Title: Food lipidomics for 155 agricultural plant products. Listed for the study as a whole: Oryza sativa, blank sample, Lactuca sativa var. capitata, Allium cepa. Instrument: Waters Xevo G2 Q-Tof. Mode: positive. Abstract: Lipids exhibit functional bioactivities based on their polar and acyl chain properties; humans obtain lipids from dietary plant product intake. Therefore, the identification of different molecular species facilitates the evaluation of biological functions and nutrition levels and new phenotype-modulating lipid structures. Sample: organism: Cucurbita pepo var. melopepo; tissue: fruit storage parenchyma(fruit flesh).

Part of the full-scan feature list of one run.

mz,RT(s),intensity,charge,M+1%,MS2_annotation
830.666,314,5.8e3,1,47,
313.273,314,5.4e3,1,31,
337.274,316,4.6e3,-,-,
572.525,316,2.6e3,1,25,
610.540,317,3.8e5,1,42,DG 34:2; C37H68O5 [M+NH4]+
615.495,317,2.6e4,1,45,C37H68NaO5+
631.470,317,1.3e4,1,44,
624.555,317,6.5e3,1,41,
575.502,319,7.6e4,1,42,
565.565,319,3.6e4,-,-,
651.567,319,1.4e4,1,55,
593.514,319,1.3e4,1,40,
654.601,323,8.0e4,1,45,C40H79NO5 [M+H]+
885.550,323,2.1e4,1,53,
676.586,323,8.0e3,1,55,
592.568,323,3.4e3,-,-,
844.685,327,2.4e5,1,53,C48H93NO10 [M+H]+
636.554,327,7.7e4,1,45,DG 36:3; C39H70O5 [M+NH4]+
866.668,327,1.0e4,1,53,C48H93NNaO10+
687.555,327,4.1e3,-,-,
882.642,327,3.0e3,-,-,
698.627,327,2.2e3,1,34,
682.630,329,7.1e3,1,48,
419.315,329,4.0e3,-,-,
586.539,330,5.6e4,1,40,DG 32:0; C35H68O5 [M+NH4]+
601.516,330,4.9e3,1,42,
619.530,330,4.2e3,-,-,
313.272,330,3.9e3,-,-,
678.589,330,2.5e3,-,-,
680.616,331,2.2e4,1,51,
641.511,331,4.0e3,-,-,
662.571,333,1.2e4,1,43,
624.557,333,2.9e3,-,-,
607.468,333,2.2e3,-,-,
551.502,335,3.0e4,-,-,
591.494,335,6.9e3,1,38,
569.513,335,4.9e3,-,-,
664.579,335,4.8e3,-,-,
614.565,335,3.3e3,-,-,
600.549,335,2.5e3,-,-,
828.688,337,1.2e4,-,-,
848.655,337,2.9e3,-,-,
668.617,339,4.1e4,1,50,
826.673,339,1.5e4,1,56,
690.602,339,3.7e3,-,-,
993.758,339,3.3e3,1,63,
612.554,340,2.3e4,1,43,DG 34:1; C37H70O5 [M+NH4]+
617.510,340,2.8e3,-,-,
577.518,341,7.0e3,1,49,
858.699,342,1.4e4,-,-,C49H95NO10 [M+H]+
663.554,342,5.6e3,-,-,
840.664,342,4.0e3,1,63,
1049.709,342,2.8e3,1,63,
880.686,342,2.4e3,1,59,
852.668,343,5.9e4,1,58,
1044.755,343,6.2e3,1,63,
690.504,343,2.7e3,-,-,
855.675,343,2.3e3,-,-,
860.706,343,2.0e3,-,-,
188.961,344,2.2e3,-,-,
858.626,346,3.5e3,1,32,
640.583,346,3.3e3,-,-,
170.131,346,2.2e3,-,-,
873.597,346,2.0e3,-,-,
694.636,346,3.5e3,-,-,
638.571,348,3.6e4,1,45,DG 36:2; C39H72O5 [M+NH4]+
643.528,348,3.6e3,1,47,
866.688,348,2.8e3,-,-,
670.633,349,9.4e3,1,43,
593.595,349,7.4e3,1,37,
640.619,349,5.9e3,1,40,
859.636,349,4.6e3,-,-,
603.533,349,3.9e3,1,47,
854.686,350,9.4e4,1,57,C53H92NO7+
1192.843,350,3.5e3,1,65,
975.763,352,7.2e3,-,-,
828.671,352,6.9e3,1,52,
1044.762,352,6.2e3,1,66,
829.668,352,4.1e3,-,-,
682.633,353,1.1e6,1,46,C42H83NO5 [M+H]+
740.686,353,1.3e4,1,58,
620.597,353,5.1e3,1,53,
188.959,353,2.2e3,-,-,
720.595,355,2.0e3,1,61,
704.612,356,5.9e3,-,-,
872.716,359,3.7e4,1,53,C50H97NO10 [M+H]+
664.587,362,4.4e4,1,45,C41H78NO5+
854.684,362,3.8e4,1,62,
614.571,362,7.1e3,1,43,
392.287,362,3.2e3,-,-,
842.685,362,2.4e3,1,31,
958.769,362,2.2e3,-,-,
647.559,362,2.1e3,1,16,
1053.780,363,2.2e4,1,35,
708.647,363,5.4e3,1,48,
684.649,365,1.7e5,1,50,
830.684,365,4.0e4,1,57,C51H88O7 [M+NH4]+
517.296,365,1.4e4,1,37,
706.631,365,6.2e3,1,58,
520.300,365,4.9e3,-,-,
